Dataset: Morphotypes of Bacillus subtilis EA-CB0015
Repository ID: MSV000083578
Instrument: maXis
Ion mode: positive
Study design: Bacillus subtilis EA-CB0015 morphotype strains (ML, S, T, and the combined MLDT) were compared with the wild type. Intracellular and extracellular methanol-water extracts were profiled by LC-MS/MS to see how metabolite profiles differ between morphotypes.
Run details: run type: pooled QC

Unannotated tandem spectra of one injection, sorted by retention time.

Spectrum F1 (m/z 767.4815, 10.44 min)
198.974 (100), 767.485 (57), 551.501 (15), 216.987 (9), 199.975 (7), 552.505 (6), 176.994 (6), 511.236 (5), 559.515 (5), 214.946 (4), 489.258 (4), 537.475 (4), 560.506 (3), 313.264 (3)

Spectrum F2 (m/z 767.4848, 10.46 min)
198.974 (100), 767.481 (58), 216.985 (11), 551.502 (10), 489.259 (8), 511.240 (4), 176.991 (3), 552.495 (3), 239.231 (3), 579.537 (3), 490.259 (3), 301.209 (3), 313.269 (2), 553.506 (2)

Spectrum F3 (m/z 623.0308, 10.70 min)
623.030 (100), 540.004 (91), 477.989 (63), 558.018 (53), 393.968 (29), 475.989 (23), 323.142 (21), 287.961 (19), 373.963 (19), 478.986 (18), 291.931 (18), 245.943 (16), 455.993 (16), 351.966 (16)

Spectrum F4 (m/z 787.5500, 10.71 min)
195.003 (100), 198.976 (12), 196.012 (10), 197.012 (7), 124.087 (6), 184.975 (6), 297.125 (6), 595.557 (6), 231.061 (6), 593.549 (6), 176.992 (5), 335.211 (5), 563.334 (5), 785.517 (5)

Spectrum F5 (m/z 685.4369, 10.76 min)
685.432 (100), 307.162 (9), 683.403 (8), 125.028 (8), 383.196 (7), 683.628 (6), 194.174 (6), 379.255 (6), 177.097 (6), 566.520 (6), 168.905 (5), 295.093 (5), 261.068 (5), 137.065 (5)

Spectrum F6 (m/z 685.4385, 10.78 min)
685.436 (100), 226.954 (8), 197.083 (7), 337.123 (7), 223.097 (7), 543.305 (6), 413.156 (6), 120.971 (6), 419.196 (6), 111.121 (6), 181.082 (6), 323.172 (5), 123.044 (5), 211.080 (5)

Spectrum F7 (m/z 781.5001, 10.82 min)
198.974 (100), 781.496 (74), 216.984 (20), 565.518 (14), 199.975 (7), 566.530 (6), 313.273 (5), 451.221 (5), 497.216 (5), 763.498 (4), 176.990 (4), 329.247 (4), 540.267 (4), 498.234 (4)

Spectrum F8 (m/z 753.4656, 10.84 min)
198.975 (100), 753.463 (42), 216.985 (8), 497.222 (5), 423.183 (5), 537.490 (4), 475.238 (4), 301.207 (3), 199.975 (3), 176.993 (3), 437.203 (3), 565.529 (2), 489.256 (2), 566.520 (2)

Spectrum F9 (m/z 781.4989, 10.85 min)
198.974 (100), 781.500 (39), 216.985 (18), 565.515 (10), 497.228 (5), 475.240 (4), 329.241 (4), 566.516 (3), 200.982 (3), 176.992 (3), 239.998 (3), 133.991 (2), 489.255 (2), 218.979 (2)

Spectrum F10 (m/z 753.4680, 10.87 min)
198.974 (100), 753.466 (58), 216.984 (15), 537.487 (10), 475.241 (6), 299.260 (5), 489.266 (5), 538.479 (5), 497.219 (5), 199.980 (4), 301.211 (4), 735.453 (3), 287.196 (3), 565.521 (3)

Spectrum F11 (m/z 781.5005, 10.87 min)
198.975 (100), 781.501 (61), 216.982 (15), 565.518 (12), 341.309 (5), 475.251 (5), 123.040 (4), 489.256 (4), 497.225 (4), 299.261 (3), 363.189 (3), 566.537 (3), 511.260 (3), 329.243 (3)

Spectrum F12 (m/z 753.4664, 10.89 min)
198.975 (100), 753.467 (72), 216.983 (10), 537.485 (9), 497.218 (5), 475.245 (5), 301.212 (4), 538.492 (3), 437.203 (3), 199.977 (3), 287.195 (3), 401.189 (3), 489.261 (3), 511.240 (3)

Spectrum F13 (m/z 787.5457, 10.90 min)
195.004 (100), 593.554 (22), 124.089 (15), 196.005 (9), 197.002 (9), 559.510 (8), 125.084 (8), 594.570 (7), 163.096 (6), 400.939 (6), 783.498 (6), 218.915 (6), 532.516 (5), 146.989 (5)

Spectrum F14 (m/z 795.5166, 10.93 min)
198.974 (100), 216.984 (18), 198.079 (11), 560.533 (8), 444.961 (7), 483.198 (7), 273.186 (7), 339.866 (7), 511.235 (7), 579.554 (7), 155.116 (7), 338.377 (6), 453.214 (6), 123.044 (6)

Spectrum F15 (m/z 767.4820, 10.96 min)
198.973 (100), 767.485 (43), 216.986 (10), 551.498 (10), 489.255 (8), 511.238 (6), 199.980 (3), 301.205 (3), 437.197 (2), 302.210 (2)

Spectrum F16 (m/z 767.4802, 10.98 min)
198.973 (100), 767.481 (58), 216.986 (11), 511.236 (8), 489.260 (6), 301.213 (6), 437.198 (5), 199.983 (5), 551.488 (4), 552.511 (4), 176.993 (3), 313.269 (3), 512.234 (3), 184.966 (3)

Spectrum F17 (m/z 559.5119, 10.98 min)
559.518 (100), 158.959 (10), 124.045 (9), 325.155 (8), 210.005 (7), 557.457 (7), 239.091 (7), 419.246 (7), 333.136 (7), 361.270 (7), 181.950 (6), 557.390 (6), 382.206 (6), 446.248 (6)

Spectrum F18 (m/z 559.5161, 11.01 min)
559.515 (100), 211.090 (10), 184.980 (9), 164.067 (7), 214.999 (7), 123.083 (6), 175.020 (6), 355.179 (6), 387.084 (6), 433.182 (6), 289.141 (5), 135.006 (5), 255.119 (5), 225.065 (5)

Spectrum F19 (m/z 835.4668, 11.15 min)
767.486 (100), 198.974 (70), 768.486 (38), 769.483 (11), 767.418 (9), 216.989 (8), 164.925 (7), 180.082 (6), 753.471 (6), 754.447 (6), 195.001 (5), 212.943 (5), 336.158 (5), 415.230 (5)

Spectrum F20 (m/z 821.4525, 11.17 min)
753.465 (100), 198.974 (53), 754.468 (48), 216.987 (10), 158.950 (6), 226.960 (6), 572.249 (6), 259.968 (6), 239.089 (6), 176.073 (6), 270.970 (5), 819.488 (5), 295.080 (5), 521.155 (5)

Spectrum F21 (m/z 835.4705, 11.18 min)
767.484 (100), 198.974 (64), 768.493 (54), 701.400 (9), 349.156 (8), 258.923 (7), 503.262 (7), 769.457 (7), 770.394 (7), 814.879 (6), 216.983 (6), 767.309 (6), 320.261 (6), 619.090 (6)

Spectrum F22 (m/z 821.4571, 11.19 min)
753.462 (100), 198.974 (75), 754.465 (38), 755.459 (13), 198.949 (9), 284.955 (8), 225.213 (6), 486.989 (6), 226.950 (6), 305.139 (6), 288.960 (6), 367.061 (6), 287.132 (6), 534.082 (6)

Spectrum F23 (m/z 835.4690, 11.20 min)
198.974 (100), 767.480 (84), 768.479 (40), 769.465 (11), 511.257 (11), 490.263 (8), 405.243 (8), 489.258 (7), 537.166 (7), 164.926 (7), 329.137 (7), 765.465 (7), 246.956 (7), 301.205 (7)

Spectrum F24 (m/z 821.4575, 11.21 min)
753.467 (100), 198.974 (63), 754.467 (37), 755.468 (12), 753.359 (10), 685.437 (9), 158.966 (8), 216.987 (7), 427.226 (7), 227.946 (7), 496.274 (6), 209.097 (6), 254.976 (6), 333.208 (5)

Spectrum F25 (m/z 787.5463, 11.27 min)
195.002 (100), 124.088 (13), 198.974 (11), 161.016 (8), 195.094 (8), 210.976 (8), 109.099 (7), 361.118 (7), 227.091 (6), 787.556 (6), 195.060 (6), 594.539 (5), 499.936 (5), 295.182 (5)

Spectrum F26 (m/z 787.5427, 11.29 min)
195.004 (100), 124.089 (18), 787.547 (11), 226.951 (10), 593.543 (8), 198.970 (8), 783.483 (7), 230.103 (6), 325.138 (6), 423.188 (5), 163.108 (5), 201.047 (5), 253.019 (5), 569.252 (5)

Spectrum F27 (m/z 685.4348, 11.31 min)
685.439 (100), 153.035 (7), 311.111 (6), 123.046 (6), 319.217 (6), 351.186 (6), 566.520 (6), 617.441 (6), 249.258 (6), 203.078 (6), 216.916 (5), 349.203 (5), 587.492 (5), 236.123 (5)

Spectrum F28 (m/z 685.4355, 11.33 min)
685.435 (100), 209.076 (9), 123.045 (8), 338.162 (7), 419.250 (7), 120.969 (7), 316.198 (7), 369.173 (7), 197.077 (6), 222.932 (6), 261.015 (6), 217.111 (6), 178.899 (6), 259.108 (6)

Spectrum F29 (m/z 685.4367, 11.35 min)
685.436 (100), 103.016 (8), 565.511 (7), 395.137 (6), 161.021 (6), 217.045 (6), 281.105 (5), 98.070 (5), 120.968 (5), 588.512 (5), 287.201 (5), 481.306 (5), 499.355 (5), 379.032 (5)

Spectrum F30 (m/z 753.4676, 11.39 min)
198.974 (100), 753.465 (65), 216.983 (11), 537.491 (5), 475.245 (5), 497.220 (5), 176.994 (4), 199.978 (3), 437.199 (3), 565.522 (3), 498.255 (3), 423.190 (3), 511.239 (3), 313.271 (3)

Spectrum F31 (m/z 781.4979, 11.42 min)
198.974 (100), 781.502 (52), 216.986 (8), 199.975 (8), 475.241 (7), 565.512 (6), 176.991 (4), 489.254 (4), 237.110 (3), 124.092 (3), 214.947 (3), 315.233 (3), 355.312 (3), 321.165 (3)

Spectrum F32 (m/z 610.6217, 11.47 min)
310.307 (100), 282.277 (75), 299.306 (40), 283.282 (30), 311.315 (27), 327.333 (20), 309.332 (18), 300.307 (13), 281.293 (12), 566.563 (8), 284.283 (8), 565.562 (8), 307.185 (6), 423.195 (6)

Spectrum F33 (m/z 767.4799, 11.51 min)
198.975 (100), 767.478 (56), 216.983 (14), 511.235 (6), 199.977 (5), 489.261 (5), 551.493 (4), 437.203 (4), 490.254 (3), 313.274 (3), 217.989 (3), 301.218 (2), 176.997 (2), 415.216 (2)

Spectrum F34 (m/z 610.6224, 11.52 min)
282.275 (100), 310.308 (55), 299.303 (38), 327.332 (33), 281.290 (21), 565.563 (16), 311.307 (15), 283.283 (12), 309.318 (12), 328.337 (6), 301.303 (4), 300.304 (4), 312.309 (4), 168.034 (3)

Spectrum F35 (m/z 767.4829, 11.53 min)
198.974 (100), 767.482 (53), 216.984 (14), 511.240 (6), 461.221 (4), 176.993 (3), 313.273 (3), 551.478 (3), 551.523 (3), 489.260 (3), 301.209 (3), 437.190 (3), 490.262 (3), 483.210 (3)

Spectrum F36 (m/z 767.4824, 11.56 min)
198.975 (100), 767.486 (54), 216.985 (12), 489.248 (7), 551.512 (7), 511.241 (5), 437.199 (4), 301.210 (4), 552.506 (3), 315.232 (2), 749.465 (2), 313.276 (2)

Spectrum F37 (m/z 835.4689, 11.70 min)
767.483 (100), 198.974 (98), 768.485 (45), 767.382 (10), 701.377 (9), 256.920 (8), 771.481 (8), 685.652 (7), 158.965 (7), 238.967 (7), 633.545 (7), 265.079 (7), 177.018 (7), 395.206 (7)

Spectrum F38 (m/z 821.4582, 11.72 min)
753.466 (100), 198.975 (62), 754.482 (42), 755.464 (14), 685.443 (8), 367.124 (8), 164.929 (8), 376.188 (8), 288.211 (6), 242.981 (6), 551.489 (6), 393.034 (6), 220.099 (6), 123.119 (5)

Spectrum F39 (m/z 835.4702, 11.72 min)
767.480 (100), 768.481 (48), 198.974 (47), 216.979 (20), 769.427 (12), 132.992 (10), 193.084 (10), 457.246 (7), 383.134 (7), 268.969 (6), 161.025 (6), 411.126 (6), 451.234 (6), 124.084 (6)

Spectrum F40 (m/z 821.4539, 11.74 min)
753.468 (100), 198.973 (53), 754.473 (22), 755.454 (7), 363.191 (6), 754.356 (6), 551.499 (5), 217.044 (5), 238.961 (5), 100.116 (5), 489.264 (4), 685.450 (4), 200.864 (4), 328.303 (4)

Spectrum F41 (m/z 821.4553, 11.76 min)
753.472 (100), 198.973 (79), 754.463 (49), 755.478 (14), 101.077 (12), 679.427 (11), 226.949 (10), 331.191 (9), 189.048 (8), 195.106 (8), 216.974 (8), 460.050 (7), 198.908 (6), 753.036 (6)

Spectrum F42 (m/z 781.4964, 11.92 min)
198.973 (100), 781.496 (59), 216.987 (8), 497.222 (6), 565.509 (6), 475.242 (5), 237.102 (5), 397.173 (4), 176.990 (3), 164.026 (3), 163.074 (3), 240.168 (3), 315.230 (3), 132.110 (3)

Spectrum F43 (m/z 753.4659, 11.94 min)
198.975 (100), 753.466 (43), 216.986 (16), 497.220 (6), 301.212 (5), 176.994 (5), 199.980 (5), 423.194 (4), 537.496 (4), 489.265 (4), 475.243 (4), 287.203 (3), 511.234 (3), 437.199 (3)

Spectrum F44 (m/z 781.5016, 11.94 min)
198.974 (100), 781.497 (80), 216.984 (17), 565.516 (11), 95.090 (6), 199.971 (5), 415.223 (5), 357.072 (5), 437.186 (4), 176.992 (4), 627.483 (4), 567.523 (4), 315.228 (4), 427.305 (4)

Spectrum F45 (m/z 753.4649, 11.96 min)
198.974 (100), 753.464 (48), 216.984 (9), 497.223 (5), 475.246 (4), 301.208 (4), 537.484 (3), 199.979 (3), 538.479 (3), 511.239 (2), 565.521 (2), 423.204 (2)

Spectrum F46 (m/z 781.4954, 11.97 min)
198.975 (100), 781.496 (60), 216.987 (11), 475.245 (8), 539.258 (7), 565.513 (7), 763.458 (4), 209.077 (4), 566.531 (4), 593.557 (4), 175.033 (4), 497.208 (4), 511.240 (4), 203.075 (3)

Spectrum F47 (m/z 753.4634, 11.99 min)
198.974 (100), 753.465 (43), 216.984 (10), 475.238 (7), 199.974 (4), 176.992 (4), 565.519 (4), 537.486 (3), 489.258 (3), 497.224 (3), 437.199 (2), 566.517 (2)

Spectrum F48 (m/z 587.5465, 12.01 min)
587.551 (100), 255.121 (8), 209.078 (8), 237.109 (7), 315.189 (7), 143.075 (7), 561.017 (6), 123.009 (5), 124.094 (5), 375.270 (5), 132.990 (5), 167.071 (5), 367.182 (5), 407.248 (5)

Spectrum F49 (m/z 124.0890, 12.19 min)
124.089 (100), 122.099 (11), 103.063 (4), 106.071 (4)

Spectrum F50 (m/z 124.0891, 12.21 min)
124.089 (100), 121.092 (11), 122.094 (10), 107.068 (9), 120.083 (7), 108.061 (3), 108.078 (3)

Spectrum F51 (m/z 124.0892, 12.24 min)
124.091 (100), 107.067 (12), 122.095 (8), 106.998 (5), 121.086 (5), 120.088 (5)

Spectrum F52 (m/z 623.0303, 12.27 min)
540.004 (100), 623.032 (90), 477.987 (39), 558.017 (34), 455.985 (22), 413.978 (19), 475.990 (18), 415.971 (18), 393.967 (14), 541.009 (12), 331.951 (11), 289.944 (11), 291.938 (9), 351.959 (8)

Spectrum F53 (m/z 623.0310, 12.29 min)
540.003 (100), 623.034 (95), 477.987 (44), 393.968 (32), 558.018 (31), 475.995 (23), 455.987 (21), 415.970 (19), 413.976 (17), 541.005 (16), 331.951 (14), 353.955 (9), 289.943 (9), 478.994 (9)

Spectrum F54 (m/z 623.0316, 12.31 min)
540.006 (100), 623.034 (92), 477.988 (37), 558.017 (27), 393.969 (23), 475.996 (23), 455.985 (21), 415.971 (16), 541.009 (15), 413.978 (12), 331.949 (10), 289.941 (9), 351.957 (7), 353.952 (6)

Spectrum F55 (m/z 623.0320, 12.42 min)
540.006 (100), 623.032 (89), 477.989 (40), 558.016 (32), 393.969 (26), 475.993 (22), 455.987 (21), 413.976 (18), 415.973 (14), 331.954 (13), 351.959 (11), 541.010 (11), 289.943 (8), 457.986 (6)

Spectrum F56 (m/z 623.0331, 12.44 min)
540.006 (100), 623.032 (85), 477.988 (40), 558.016 (35), 475.992 (24), 393.969 (23), 455.987 (21), 415.972 (16), 413.975 (14), 541.012 (13), 331.953 (11), 351.959 (10), 457.984 (7), 289.942 (7)

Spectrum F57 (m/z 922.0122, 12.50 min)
922.018 (100), 622.021 (15), 639.547 (4), 723.996 (3), 101.069 (3), 288.877 (3), 252.934 (3), 750.482 (3), 323.000 (3), 705.975 (3), 709.678 (3), 733.512 (3), 746.588 (3), 789.989 (3)

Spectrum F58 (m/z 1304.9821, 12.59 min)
701.961 (100), 703.959 (40), 683.954 (24), 702.969 (15), 681.955 (15), 685.948 (11), 582.019 (8), 711.959 (8), 704.966 (7), 602.022 (6), 663.945 (6), 713.955 (6), 684.949 (5), 724.974 (3)

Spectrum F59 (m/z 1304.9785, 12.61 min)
701.963 (100), 703.962 (41), 683.955 (25), 681.960 (15), 711.961 (15), 685.947 (15), 702.970 (15), 582.014 (13), 602.025 (6), 704.976 (6), 684.945 (4), 713.962 (4), 637.947 (4), 661.953 (4)

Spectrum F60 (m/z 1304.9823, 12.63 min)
701.963 (100), 703.961 (39), 683.952 (29), 685.952 (12), 681.953 (12), 702.967 (11), 582.013 (10), 711.959 (10), 704.975 (6), 602.024 (6), 684.956 (5), 713.957 (5), 663.950 (5), 712.971 (3)

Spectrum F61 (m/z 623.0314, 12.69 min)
540.005 (100), 623.031 (88), 477.989 (37), 558.015 (32), 393.969 (24), 475.993 (24), 455.987 (22), 415.971 (15), 413.975 (15), 541.008 (13), 331.953 (13), 351.958 (10), 289.942 (7), 457.980 (7)

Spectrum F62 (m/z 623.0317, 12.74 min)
540.005 (100), 623.032 (88), 477.987 (39), 558.016 (36), 393.969 (25), 475.994 (23), 455.988 (21), 415.970 (16), 413.975 (15), 331.952 (13), 541.009 (11), 351.959 (9), 457.982 (7), 289.942 (6)

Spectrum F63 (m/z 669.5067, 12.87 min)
622.029 (100), 623.034 (23), 540.010 (15), 602.022 (13), 559.036 (4), 582.029 (4), 536.831 (4), 558.007 (4), 561.321 (3), 642.654 (3), 624.049 (3), 354.988 (3), 182.887 (3), 460.711 (3)

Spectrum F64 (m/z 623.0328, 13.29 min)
540.004 (100), 623.031 (89), 477.987 (39), 558.015 (33), 393.968 (25), 475.992 (25), 455.986 (21), 415.971 (15), 413.976 (15), 331.953 (12), 541.007 (11), 351.958 (10), 457.981 (7), 289.942 (6)

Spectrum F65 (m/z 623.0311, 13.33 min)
540.006 (100), 623.032 (89), 477.988 (39), 558.016 (31), 475.992 (26), 393.969 (24), 455.987 (21), 413.976 (16), 415.973 (15), 331.953 (11), 541.008 (10), 351.959 (9), 289.943 (7), 457.982 (6)

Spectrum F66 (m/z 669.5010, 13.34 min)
622.028 (100), 540.006 (21), 602.024 (20), 477.982 (8), 623.026 (8), 393.973 (6), 559.021 (5), 294.946 (5), 103.009 (5), 412.913 (4), 421.802 (4), 259.082 (4), 350.955 (4), 455.996 (4)

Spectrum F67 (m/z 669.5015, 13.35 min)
622.033 (100), 623.033 (21), 602.023 (16), 641.000 (11), 540.006 (11), 477.978 (6), 204.980 (6), 393.980 (5), 410.839 (5), 649.503 (5), 562.007 (5), 582.004 (5), 452.845 (5), 542.008 (4)

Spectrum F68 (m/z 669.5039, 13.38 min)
622.032 (100), 623.036 (24), 602.025 (16), 540.005 (13), 641.008 (9), 603.028 (9), 477.988 (8), 352.985 (6), 360.992 (6), 415.955 (5), 233.010 (5), 344.209 (4)

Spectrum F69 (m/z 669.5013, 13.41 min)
622.030 (100), 623.032 (27), 540.014 (13), 621.963 (10), 582.003 (9), 558.028 (7), 621.934 (7), 624.041 (6), 621.871 (6), 648.981 (6), 629.466 (6), 592.632 (6), 602.031 (6), 622.926 (5)

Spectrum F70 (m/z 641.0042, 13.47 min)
602.022 (100), 601.950 (13), 603.035 (11), 540.016 (9), 428.997 (7), 519.019 (6), 287.985 (6), 381.792 (6), 523.940 (6), 352.935 (6), 637.965 (5), 244.924 (5)

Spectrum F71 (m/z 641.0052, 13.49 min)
602.024 (100), 603.015 (26), 601.910 (18), 582.005 (13), 641.001 (11), 562.004 (11), 540.001 (9), 518.003 (8), 488.864 (8), 637.981 (7), 192.986 (7), 499.896 (7), 479.984 (7), 537.906 (7)

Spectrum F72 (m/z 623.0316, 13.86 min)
540.005 (100), 623.031 (93), 477.987 (41), 558.016 (38), 393.969 (24), 475.992 (22), 455.984 (21), 415.970 (15), 413.975 (15), 331.954 (14), 541.008 (13), 351.957 (9), 289.940 (7), 457.982 (6)

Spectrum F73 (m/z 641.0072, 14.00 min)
602.025 (100), 603.030 (13), 582.008 (8), 619.970 (7), 604.033 (7), 143.984 (6), 455.982 (6), 562.020 (5), 346.791 (5), 630.999 (5)

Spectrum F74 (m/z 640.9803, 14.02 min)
601.998 (100), 603.001 (23), 307.940 (9), 603.994 (9), 581.987 (9), 537.985 (8), 393.956 (7), 637.936 (7), 391.938 (7), 519.973 (7), 541.988 (7), 287.934 (6), 602.871 (6), 539.987 (6)
